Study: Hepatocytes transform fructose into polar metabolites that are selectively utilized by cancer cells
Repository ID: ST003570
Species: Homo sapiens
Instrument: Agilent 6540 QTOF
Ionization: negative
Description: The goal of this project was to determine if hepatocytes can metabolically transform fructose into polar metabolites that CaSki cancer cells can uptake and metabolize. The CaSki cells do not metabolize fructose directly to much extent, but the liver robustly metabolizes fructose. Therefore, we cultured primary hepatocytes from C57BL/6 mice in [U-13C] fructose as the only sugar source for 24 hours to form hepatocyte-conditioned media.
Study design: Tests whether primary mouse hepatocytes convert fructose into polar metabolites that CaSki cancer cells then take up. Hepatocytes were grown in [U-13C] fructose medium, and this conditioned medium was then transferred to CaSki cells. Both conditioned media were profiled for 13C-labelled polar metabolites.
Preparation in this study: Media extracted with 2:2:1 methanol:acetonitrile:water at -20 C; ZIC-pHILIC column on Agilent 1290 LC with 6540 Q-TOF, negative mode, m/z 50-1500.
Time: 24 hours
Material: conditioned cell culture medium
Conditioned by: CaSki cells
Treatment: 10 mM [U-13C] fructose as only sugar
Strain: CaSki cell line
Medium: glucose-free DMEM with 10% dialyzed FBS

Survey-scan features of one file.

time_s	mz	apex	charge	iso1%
842	106.003	5.4e2	-	-
844	351.926	1.6e3	-	-
844	564.935	8.7e2	-	-
844	562.880	7.7e2	-	-
844	179.004	6.2e2	-	-
845	488.971	8.1e2	-	-
846	444.985	9.5e2	-	-
846	170.996	7.9e2	-	-
846	461.255	6.3e2	-	-
846	104.001	5.9e2	-	-
846	134.020	5.6e2	-	-
847	112.985	6.2e2	-	-
848	527.889	7.0e2	-	-
848	315.854	5.9e2	-	-
848	348.874	5.6e2	-	-
849	140.984	1.2e3	-	-
849	60.996	8.0e2	-	-
849	238.929	7.6e2	-	-
849	534.884	5.7e2	-	-
849	87.007	5.6e2	-	-
850	562.874	9.6e2	-	-
850	281.939	5.4e2	-	-
851	95.981	9.6e2	-	-
851	149.012	9.4e2	-	-
851	147.031	8.6e2	-	-
851	346.867	7.4e2	-	-
851	210.990	6.0e2	-	-
852	107.937	7.4e2	-	-
852	208.020	6.0e2	-	-
853	125.901	8.3e2	-	-
853	58.030	7.5e2	-	-
853	374.884	6.1e2	-	-
853	166.987	5.6e2	-	-
854	579.798	1.0e3	-	-
854	240.998	7.9e2	-	-
855	438.969	1.1e3	-	-
855	290.992	8.2e2	-	-
855	60.993	7.4e2	-	-
855	225.010	6.0e2	-	-
855	348.868	5.8e2	-	-
